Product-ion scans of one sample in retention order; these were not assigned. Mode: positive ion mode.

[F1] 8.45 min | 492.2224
167.162; 258 | 172.098; 272 | 176.122; 400 | 197.170; 331 | 226.950; 543 | 254.103; 999 | 261.112; 732 | 287.155; 253 | 367.150; 276 | 435.238; 267

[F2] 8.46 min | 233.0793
169.129; 114 | 172.096; 310 | 173.097; 226 | 189.140; 95 | 192.083; 119 | 200.143; 100 | 203.090; 98 | 203.805; 116 | 216.129; 119 | 233.079; 999

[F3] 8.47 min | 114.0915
97.062; 140 | 114.091; 999

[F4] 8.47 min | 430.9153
90.976; 98 | 158.964; 208 | 226.952; 999 | 235.059; 84 | 296.998; 92 | 307.175; 92 | 362.942; 100 | 365.139; 105 | 386.915; 97 | 429.314; 144

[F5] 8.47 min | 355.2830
90.981; 96 | 158.968; 116 | 185.167; 111 | 218.924; 163 | 242.859; 96 | 289.153; 96 | 320.275; 96 | 325.321; 102 | 353.353; 245 | 355.281; 999

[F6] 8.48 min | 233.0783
84.044; 108 | 87.046; 226 | 88.053; 98 | 98.916; 112 | 109.044; 114 | 148.119; 104 | 151.128; 118 | 172.096; 563 | 173.096; 241 | 233.079; 999

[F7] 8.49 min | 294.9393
90.978; 365 | 121.107; 208 | 158.966; 692 | 209.129; 176 | 220.151; 173 | 226.113; 176 | 226.953; 999 | 249.144; 176 | 279.205; 179 | 293.130; 192

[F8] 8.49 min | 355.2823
90.976; 106 | 104.041; 116 | 121.107; 132 | 204.887; 110 | 218.916; 110 | 265.155; 112 | 316.188; 148 | 353.190; 144 | 353.354; 541 | 355.283; 999

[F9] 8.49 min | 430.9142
90.977; 279 | 152.114; 237 | 158.964; 268 | 226.952; 999 | 277.077; 202 | 294.944; 205 | 362.953; 185 | 365.139; 320 | 415.264; 240 | 429.327; 432

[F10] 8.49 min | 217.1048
80.950; 441 | 90.976; 258 | 158.082; 176 | 171.097; 179 | 176.106; 196 | 183.102; 176 | 195.040; 196 | 198.145; 186 | 201.103; 196 | 217.105; 999

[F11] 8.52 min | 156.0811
95.063; 79 | 112.073; 81 | 156.081; 999

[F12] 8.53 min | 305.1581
90.971; 79 | 207.140; 79 | 228.074; 104 | 231.247; 92 | 232.100; 84 | 247.097; 82 | 273.939; 95 | 280.174; 81 | 303.209; 124 | 305.157; 999

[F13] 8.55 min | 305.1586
98.062; 143 | 142.851; 123 | 164.110; 96 | 218.071; 98 | 226.151; 100 | 243.099; 96 | 275.178; 96 | 303.205; 125 | 303.230; 139 | 305.157; 999

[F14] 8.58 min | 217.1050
80.947; 221 | 82.947; 166 | 87.043; 146 | 123.093; 195 | 144.981; 154 | 158.079; 149 | 160.103; 157 | 175.098; 157 | 175.126; 169 | 217.106; 999

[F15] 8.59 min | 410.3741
123.122; 300 | 196.210; 277 | 216.926; 263 | 242.921; 363 | 252.196; 309 | 256.977; 268 | 292.299; 309 | 348.331; 400 | 376.321; 295 | 410.373; 999

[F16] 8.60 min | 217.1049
80.947; 86 | 90.979; 132 | 124.083; 135 | 148.938; 93 | 152.976; 91 | 158.078; 102 | 158.962; 151 | 162.075; 137 | 200.100; 142 | 217.106; 999

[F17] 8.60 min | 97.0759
97.040; 70 | 97.075; 999

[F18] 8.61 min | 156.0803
83.055; 127 | 97.085; 102 | 110.059; 83 | 114.064; 167 | 115.081; 90 | 135.922; 79 | 138.096; 109 | 156.081; 999

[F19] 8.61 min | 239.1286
87.043; 537 | 105.034; 719 | 117.090; 570 | 158.083; 652 | 163.073; 371 | 164.084; 446 | 172.097; 999 | 174.103; 380 | 195.086; 314 | 198.100; 421

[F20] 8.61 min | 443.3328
158.962; 228 | 172.097; 224 | 246.963; 245 | 287.114; 265 | 299.160; 236 | 306.978; 307 | 315.095; 240 | 323.186; 278 | 371.225; 286 | 443.331; 999

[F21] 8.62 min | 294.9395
90.978; 542 | 124.125; 220 | 158.965; 999 | 158.993; 289 | 172.106; 215 | 219.111; 228 | 226.950; 797 | 228.975; 220 | 254.050; 215 | 284.268; 224

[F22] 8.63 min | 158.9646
90.977; 999 | 91.020; 22 | 91.117; 81 | 112.090; 194 | 141.084; 185

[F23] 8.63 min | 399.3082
172.100; 161 | 172.132; 126 | 184.894; 166 | 196.010; 161 | 198.064; 121 | 229.075; 146 | 230.944; 139 | 233.915; 131 | 261.112; 450 | 399.311; 999

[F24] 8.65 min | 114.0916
95.063; 108 | 114.093; 999

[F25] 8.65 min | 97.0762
97.077; 999

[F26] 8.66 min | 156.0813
100.074; 240 | 110.057; 129 | 126.080; 111 | 156.082; 999

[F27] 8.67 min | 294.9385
90.976; 481 | 95.086; 261 | 158.963; 614 | 225.122; 245 | 226.951; 999 | 249.142; 245 | 254.104; 397 | 265.260; 237 | 277.224; 261 | 293.152; 389

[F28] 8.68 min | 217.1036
82.949; 138 | 90.976; 138 | 116.105; 120 | 141.124; 224 | 174.062; 123 | 176.116; 129 | 177.104; 151 | 178.095; 151 | 200.117; 188 | 217.103; 999

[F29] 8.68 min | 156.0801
117.017; 55 | 139.109; 68 | 156.081; 999

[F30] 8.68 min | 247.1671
124.085; 999 | 125.088; 250 | 144.111; 281 | 172.095; 291 | 186.109; 270 | 190.128; 307 | 191.133; 270 | 193.123; 281 | 230.114; 276 | 247.169; 401

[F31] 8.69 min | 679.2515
337.106; 391 | 338.106; 145 | 365.135; 999 | 366.140; 357 | 367.145; 151 | 368.149; 112 | 467.313; 254 | 493.859; 112 | 611.427; 100 | 641.458; 154

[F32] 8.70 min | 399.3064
162.993; 109 | 170.136; 117 | 172.129; 113 | 187.108; 109 | 226.949; 130 | 254.100; 117 | 255.102; 103 | 273.070; 117 | 338.969; 132 | 399.311; 999

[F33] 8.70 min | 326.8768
90.978; 921 | 93.880; 294 | 142.901; 272 | 158.962; 300 | 204.060; 339 | 261.107; 355 | 308.280; 305 | 325.203; 383 | 325.324; 999 | 325.374; 283

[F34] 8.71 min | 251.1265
90.978; 486 | 172.095; 413 | 190.104; 431 | 193.101; 577 | 205.075; 330 | 209.138; 504 | 211.095; 440 | 233.158; 541 | 236.115; 385 | 251.126; 999

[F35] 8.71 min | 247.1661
124.087; 999 | 125.075; 383 | 125.091; 438 | 162.060; 356 | 173.102; 376 | 174.119; 390 | 186.111; 951 | 190.139; 363 | 230.129; 616 | 247.164; 568

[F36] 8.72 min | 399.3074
163.041; 207 | 172.090; 210 | 200.075; 194 | 230.988; 330 | 329.248; 310 | 333.036; 191 | 337.112; 168 | 342.077; 191 | 397.303; 168 | 399.310; 999

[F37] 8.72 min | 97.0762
77.040; 23 | 97.077; 999

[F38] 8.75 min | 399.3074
155.978; 253 | 254.097; 204 | 261.107; 215 | 270.121; 208 | 271.037; 225 | 308.035; 211 | 351.346; 200 | 357.278; 236 | 397.289; 387 | 399.307; 999

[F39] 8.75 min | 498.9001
226.054; 310 | 226.952; 999 | 255.115; 290 | 261.108; 611 | 267.155; 450 | 337.105; 419 | 347.163; 295 | 430.930; 305 | 430.996; 300 | 483.338; 440

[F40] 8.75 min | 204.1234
90.978; 796 | 147.071; 965 | 162.096; 626 | 163.100; 999 | 164.117; 660 | 169.072; 914 | 177.115; 863 | 186.104; 846 | 187.108; 796 | 202.071; 660

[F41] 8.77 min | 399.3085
172.139; 131 | 218.919; 138 | 261.946; 129 | 267.179; 120 | 329.086; 127 | 338.347; 120 | 360.310; 122 | 397.188; 127 | 397.232; 159 | 399.309; 999

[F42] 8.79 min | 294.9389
90.976; 546 | 157.068; 229 | 158.966; 401 | 171.191; 221 | 226.951; 999 | 226.980; 197 | 227.954; 225 | 249.154; 205 | 293.164; 237 | 293.211; 265

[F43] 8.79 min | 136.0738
95.062; 380 | 96.081; 511 | 129.849; 77 | 136.077; 999

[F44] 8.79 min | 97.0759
95.181; 359 | 95.221; 73 | 97.075; 999

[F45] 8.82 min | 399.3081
138.102; 153 | 211.097; 177 | 218.913; 123 | 228.070; 130 | 241.009; 195 | 271.053; 135 | 380.317; 232 | 383.849; 137 | 397.291; 132 | 399.306; 999

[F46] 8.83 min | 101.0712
80.899; 169 | 82.188; 74 | 84.575; 90 | 92.984; 26 | 101.071; 999

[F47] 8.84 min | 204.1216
88.079; 626 | 90.978; 925 | 120.078; 686 | 121.979; 567 | 122.081; 731 | 130.085; 835 | 137.095; 626 | 144.110; 865 | 164.120; 999 | 189.098; 880

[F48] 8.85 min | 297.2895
111.119; 487 | 158.963; 462 | 197.094; 429 | 224.142; 446 | 231.056; 462 | 231.089; 438 | 236.124; 471 | 241.161; 471 | 263.164; 446 | 297.291; 999

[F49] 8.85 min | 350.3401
90.978; 84 | 118.994; 67 | 142.132; 74 | 151.094; 170 | 158.963; 101 | 226.953; 81 | 270.151; 66 | 339.314; 73 | 348.327; 73 | 350.341; 999

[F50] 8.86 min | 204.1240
101.061; 584 | 109.083; 999 | 135.006; 769 | 135.969; 815 | 144.101; 722 | 162.904; 676 | 176.122; 722 | 178.159; 569 | 188.083; 769 | 189.083; 569

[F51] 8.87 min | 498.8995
158.964; 386 | 172.095; 366 | 217.149; 309 | 226.952; 659 | 249.152; 350 | 254.101; 283 | 261.109; 999 | 267.155; 839 | 367.261; 335 | 432.996; 283

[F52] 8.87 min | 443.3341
87.045; 187 | 101.073; 174 | 187.011; 174 | 294.045; 237 | 306.159; 193 | 315.100; 297 | 371.180; 171 | 441.301; 180 | 441.330; 193 | 443.335; 999

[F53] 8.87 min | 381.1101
163.072; 534 | 197.061; 653 | 199.067; 485 | 216.923; 524 | 255.722; 485 | 296.166; 475 | 297.965; 514 | 311.198; 534 | 313.172; 603 | 338.113; 999

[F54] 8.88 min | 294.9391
87.043; 190 | 90.977; 710 | 158.965; 999 | 161.022; 218 | 172.095; 186 | 183.100; 258 | 196.135; 190 | 196.165; 206 | 213.133; 313 | 226.951; 706

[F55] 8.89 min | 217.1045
80.947; 481 | 82.053; 138 | 82.944; 136 | 90.977; 269 | 91.978; 138 | 132.051; 163 | 158.082; 153 | 159.090; 148 | 176.113; 252 | 217.104; 999

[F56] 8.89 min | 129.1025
118.970; 106 | 129.102; 999

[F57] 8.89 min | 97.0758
97.076; 999

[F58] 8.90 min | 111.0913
110.070; 273 | 110.151; 15 | 111.070; 368 | 111.092; 999

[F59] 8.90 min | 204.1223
89.863; 359 | 101.063; 460 | 144.098; 297 | 145.971; 406 | 148.092; 351 | 161.107; 437 | 162.904; 297 | 163.097; 359 | 177.144; 312 | 204.123; 999

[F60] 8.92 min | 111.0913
83.061; 69 | 111.091; 999

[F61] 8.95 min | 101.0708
80.242; 65 | 96.707; 134 | 101.071; 999

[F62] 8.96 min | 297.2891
90.974; 556 | 91.982; 404 | 158.967; 331 | 188.004; 490 | 229.092; 404 | 238.252; 364 | 264.136; 344 | 279.149; 417 | 281.172; 384 | 297.291; 999

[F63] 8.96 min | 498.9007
158.966; 573 | 226.955; 690 | 226.985; 460 | 261.113; 870 | 266.990; 382 | 267.157; 511 | 294.945; 584 | 323.047; 404 | 365.133; 427 | 430.918; 999

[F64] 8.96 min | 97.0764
97.040; 164 | 97.076; 999

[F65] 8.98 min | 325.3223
88.051; 344 | 90.977; 524 | 123.088; 389 | 158.965; 316 | 190.055; 271 | 213.209; 212 | 241.139; 226 | 308.290; 276 | 309.300; 249 | 325.321; 999

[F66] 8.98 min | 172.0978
87.047; 442 | 115.049; 457 | 130.064; 357 | 133.957; 385 | 172.095; 999

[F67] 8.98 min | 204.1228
101.061; 465 | 120.969; 517 | 121.078; 749 | 123.077; 491 | 130.087; 517 | 144.099; 422 | 147.098; 594 | 148.098; 534 | 160.118; 448 | 204.120; 999

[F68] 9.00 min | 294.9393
90.974; 942 | 98.922; 291 | 140.169; 256 | 158.963; 686 | 161.017; 269 | 171.133; 226 | 226.952; 999 | 226.987; 291 | 254.143; 261 | 277.229; 382

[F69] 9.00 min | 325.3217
90.974; 180 | 96.921; 195 | 104.010; 249 | 158.965; 429 | 192.066; 213 | 200.995; 220 | 202.110; 216 | 256.121; 249 | 285.281; 206 | 325.322; 999

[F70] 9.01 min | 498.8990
90.977; 404 | 158.071; 404 | 186.115; 428 | 226.950; 999 | 236.191; 387 | 238.900; 392 | 267.154; 476 | 362.931; 494 | 365.126; 363 | 377.256; 375

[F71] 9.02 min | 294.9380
90.977; 724 | 158.964; 446 | 172.093; 181 | 195.142; 188 | 226.116; 168 | 226.951; 999 | 227.068; 188 | 228.965; 284 | 249.145; 213 | 293.208; 284

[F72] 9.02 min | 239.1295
87.044; 838 | 98.935; 379 | 105.030; 443 | 117.090; 500 | 139.046; 435 | 163.080; 765 | 172.096; 999 | 180.139; 556 | 193.103; 435 | 239.126; 500

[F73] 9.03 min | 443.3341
97.032; 249 | 117.052; 300 | 203.126; 295 | 254.099; 272 | 261.100; 286 | 297.175; 291 | 401.311; 249 | 441.312; 258 | 441.323; 310 | 443.334; 999

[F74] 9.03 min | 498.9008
135.001; 447 | 158.963; 538 | 226.954; 749 | 261.109; 931 | 267.157; 999 | 327.209; 454 | 362.920; 605 | 362.926; 500 | 365.139; 711 | 486.977; 484

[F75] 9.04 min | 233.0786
87.047; 214 | 158.084; 165 | 172.097; 355 | 173.101; 162 | 177.089; 173 | 186.109; 144 | 186.894; 130 | 191.904; 139 | 216.166; 240 | 233.081; 999

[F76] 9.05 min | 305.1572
86.094; 93 | 220.062; 65 | 236.944; 68 | 255.122; 68 | 262.166; 64 | 289.163; 92 | 290.975; 92 | 302.091; 61 | 303.156; 149 | 305.157; 999

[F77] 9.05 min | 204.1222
90.977; 254 | 122.069; 375 | 130.083; 237 | 132.997; 289 | 144.105; 329 | 162.106; 260 | 164.112; 254 | 179.089; 283 | 188.084; 387 | 204.121; 999

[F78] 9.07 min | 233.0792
87.045; 408 | 88.046; 163 | 164.008; 168 | 165.066; 160 | 172.045; 263 | 172.098; 644 | 176.106; 168 | 186.891; 171 | 190.102; 180 | 233.080; 999

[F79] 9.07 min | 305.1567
164.000; 70 | 186.997; 97 | 204.140; 97 | 236.931; 81 | 242.934; 78 | 256.973; 98 | 263.103; 75 | 303.117; 103 | 303.156; 87 | 305.158; 999

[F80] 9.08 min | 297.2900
90.975; 392 | 103.045; 313 | 103.088; 266 | 163.002; 266 | 200.126; 238 | 229.002; 257 | 238.114; 229 | 255.112; 243 | 283.173; 233 | 297.291; 999

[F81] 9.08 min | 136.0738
96.081; 867 | 107.058; 999

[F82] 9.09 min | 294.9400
90.978; 716 | 158.965; 999 | 160.964; 224 | 172.111; 256 | 192.179; 224 | 206.102; 244 | 226.955; 677 | 227.225; 216 | 237.115; 268 | 240.131; 228

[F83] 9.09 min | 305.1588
113.064; 153 | 114.062; 84 | 181.064; 151 | 187.122; 94 | 237.005; 125 | 246.151; 88 | 248.155; 92 | 280.080; 90 | 303.128; 88 | 305.157; 999

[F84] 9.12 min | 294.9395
90.976; 492 | 158.966; 999 | 189.124; 143 | 196.080; 143 | 226.955; 779 | 233.075; 157 | 234.152; 146 | 247.239; 175 | 249.143; 189 | 254.102; 166

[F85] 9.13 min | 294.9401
90.977; 950 | 91.981; 132 | 127.064; 155 | 158.964; 878 | 172.097; 280 | 226.953; 999 | 226.988; 135 | 228.960; 140 | 265.136; 135 | 284.990; 124

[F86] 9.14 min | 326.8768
135.004; 261 | 158.963; 952 | 186.134; 244 | 190.900; 279 | 214.203; 287 | 261.111; 291 | 325.200; 244 | 325.232; 394 | 325.260; 364 | 325.323; 999

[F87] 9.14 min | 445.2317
87.047; 266 | 158.968; 224 | 242.926; 315 | 259.037; 209 | 261.124; 273 | 315.104; 198 | 375.255; 281 | 394.665; 216 | 443.338; 893 | 445.234; 999

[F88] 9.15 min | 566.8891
183.130; 299 | 194.083; 362 | 225.153; 294 | 226.952; 999 | 261.709; 323 | 336.194; 280 | 337.104; 816 | 374.167; 285 | 517.216; 314 | 539.147; 343

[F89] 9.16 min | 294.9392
90.978; 548 | 121.105; 296 | 135.080; 301 | 158.966; 897 | 183.143; 291 | 212.081; 276 | 226.790; 247 | 226.951; 999 | 234.112; 509 | 258.195; 247

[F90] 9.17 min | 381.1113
95.090; 622 | 106.946; 601 | 111.079; 612 | 211.023; 754 | 242.927; 989 | 254.097; 601 | 320.302; 765 | 362.330; 591 | 363.309; 999 | 381.111; 601

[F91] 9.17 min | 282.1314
83.088; 509 | 90.976; 509 | 101.061; 481 | 165.066; 509 | 186.114; 999 | 210.123; 565 | 211.132; 490 | 215.158; 471 | 239.155; 622 | 282.130; 971

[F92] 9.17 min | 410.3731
90.975; 411 | 109.102; 397 | 272.995; 397 | 274.083; 485 | 280.226; 419 | 362.332; 419 | 365.358; 404 | 376.325; 698 | 408.345; 404 | 410.377; 999

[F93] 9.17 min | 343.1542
105.034; 462 | 129.098; 500 | 133.084; 447 | 159.085; 418 | 163.074; 999 | 265.174; 544 | 301.141; 432 | 303.080; 440 | 327.210; 656 | 341.269; 492

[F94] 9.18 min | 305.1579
145.139; 146 | 159.118; 121 | 169.080; 107 | 216.075; 118 | 220.086; 130 | 237.038; 121 | 240.097; 134 | 259.094; 123 | 303.141; 200 | 305.158; 999

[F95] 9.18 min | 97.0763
81.770; 217 | 97.077; 999

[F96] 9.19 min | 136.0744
93.059; 422 | 95.063; 375 | 119.078; 390 | 123.060; 507 | 136.075; 999

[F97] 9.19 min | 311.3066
80.945; 249 | 107.967; 288 | 158.963; 288 | 174.012; 263 | 184.923; 253 | 240.100; 288 | 242.935; 507 | 267.140; 312 | 304.379; 288 | 311.305; 999

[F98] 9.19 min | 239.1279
81.069; 640 | 154.072; 505 | 155.103; 494 | 158.082; 999 | 163.070; 539 | 169.890; 494 | 172.098; 977 | 173.093; 550 | 177.110; 572 | 180.062; 617

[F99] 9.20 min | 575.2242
158.967; 256 | 226.948; 270 | 234.934; 300 | 261.114; 416 | 261.728; 261 | 333.051; 323 | 337.032; 256 | 337.105; 999 | 373.217; 243 | 573.554; 239

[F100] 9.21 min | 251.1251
109.079; 464 | 121.083; 545 | 162.099; 525 | 163.118; 444 | 172.096; 596 | 174.122; 363 | 181.958; 494 | 191.095; 616 | 238.142; 454 | 251.123; 999

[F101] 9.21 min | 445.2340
90.059; 489 | 161.113; 448 | 176.030; 372 | 177.012; 413 | 242.943; 379 | 259.037; 393 | 289.126; 482 | 376.173; 469 | 443.328; 999 | 445.232; 917

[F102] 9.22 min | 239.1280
86.059; 384 | 87.046; 973 | 123.091; 427 | 163.078; 888 | 164.079; 418 | 165.092; 521 | 170.095; 410 | 172.098; 999 | 192.135; 418 | 223.140; 418

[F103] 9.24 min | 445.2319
179.068; 344 | 216.919; 396 | 226.950; 460 | 261.847; 350 | 309.111; 376 | 343.211; 409 | 379.128; 428 | 443.286; 564 | 443.331; 999 | 445.234; 915

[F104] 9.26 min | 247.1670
87.041; 389 | 101.063; 234 | 103.943; 226 | 124.086; 999 | 125.094; 309 | 139.086; 230 | 165.117; 238 | 172.096; 234 | 186.111; 242 | 247.171; 341

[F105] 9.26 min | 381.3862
111.117; 213 | 155.118; 180 | 158.968; 244 | 212.186; 169 | 243.942; 200 | 255.065; 186 | 324.146; 166 | 339.344; 180 | 379.183; 196 | 381.382; 999

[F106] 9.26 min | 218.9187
82.946; 565 | 90.976; 526 | 101.061; 658 | 136.052; 736 | 150.932; 763 | 177.113; 658 | 189.121; 618 | 193.096; 513 | 202.165; 999 | 218.920; 605

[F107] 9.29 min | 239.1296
105.037; 445 | 117.087; 394 | 124.092; 328 | 143.110; 438 | 157.133; 460 | 158.091; 408 | 163.075; 759 | 172.096; 999 | 181.091; 445 | 182.090; 350

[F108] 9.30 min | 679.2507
175.139; 141 | 337.107; 599 | 338.106; 175 | 363.938; 103 | 365.137; 999 | 366.141; 181 | 473.143; 102 | 505.361; 96 | 583.381; 100 | 675.219; 99

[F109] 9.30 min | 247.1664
87.047; 170 | 124.088; 999 | 125.093; 167 | 135.082; 195 | 146.060; 181 | 161.022; 170 | 164.120; 164 | 172.095; 226 | 208.044; 159 | 247.166; 337

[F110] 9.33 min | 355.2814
158.962; 170 | 191.062; 145 | 226.973; 148 | 286.161; 148 | 289.156; 220 | 297.138; 137 | 320.264; 145 | 336.328; 145 | 353.351; 254 | 355.282; 999

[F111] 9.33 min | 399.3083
163.123; 106 | 168.073; 129 | 177.115; 121 | 184.893; 104 | 185.895; 117 | 198.128; 119 | 327.195; 129 | 359.302; 102 | 380.325; 102 | 399.308; 999

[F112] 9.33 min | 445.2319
101.073; 297 | 160.986; 288 | 242.995; 317 | 283.183; 322 | 301.137; 307 | 363.433; 322 | 400.261; 288 | 443.336; 809 | 443.381; 302 | 445.227; 999

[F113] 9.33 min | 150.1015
96.085; 205 | 105.030; 214 | 109.075; 262 | 110.071; 173 | 134.074; 435 | 150.101; 999

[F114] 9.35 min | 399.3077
97.103; 161 | 113.098; 186 | 158.970; 137 | 162.998; 132 | 227.170; 127 | 261.114; 252 | 262.108; 144 | 282.133; 130 | 329.241; 161 | 399.308; 999

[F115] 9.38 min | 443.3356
148.936; 152 | 179.079; 147 | 203.067; 134 | 216.923; 166 | 226.946; 260 | 286.909; 142 | 315.100; 245 | 427.297; 176 | 441.214; 150 | 443.333; 999

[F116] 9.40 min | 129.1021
102.067; 94 | 129.102; 999

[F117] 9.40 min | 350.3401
139.149; 139 | 151.097; 130 | 195.095; 128 | 213.011; 126 | 216.926; 133 | 226.955; 143 | 233.074; 137 | 333.297; 185 | 348.193; 162 | 350.342; 999

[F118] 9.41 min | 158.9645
82.083; 272 | 90.977; 999 | 91.992; 167 | 93.101; 146 | 109.888; 58 | 141.086; 314 | 141.101; 183 | 158.966; 371

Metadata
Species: Homo sapiens
Instrument: maXis (Bruker Daltonics maXis series)
Preparation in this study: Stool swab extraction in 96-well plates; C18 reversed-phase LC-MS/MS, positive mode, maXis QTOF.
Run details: material: human stool
Title: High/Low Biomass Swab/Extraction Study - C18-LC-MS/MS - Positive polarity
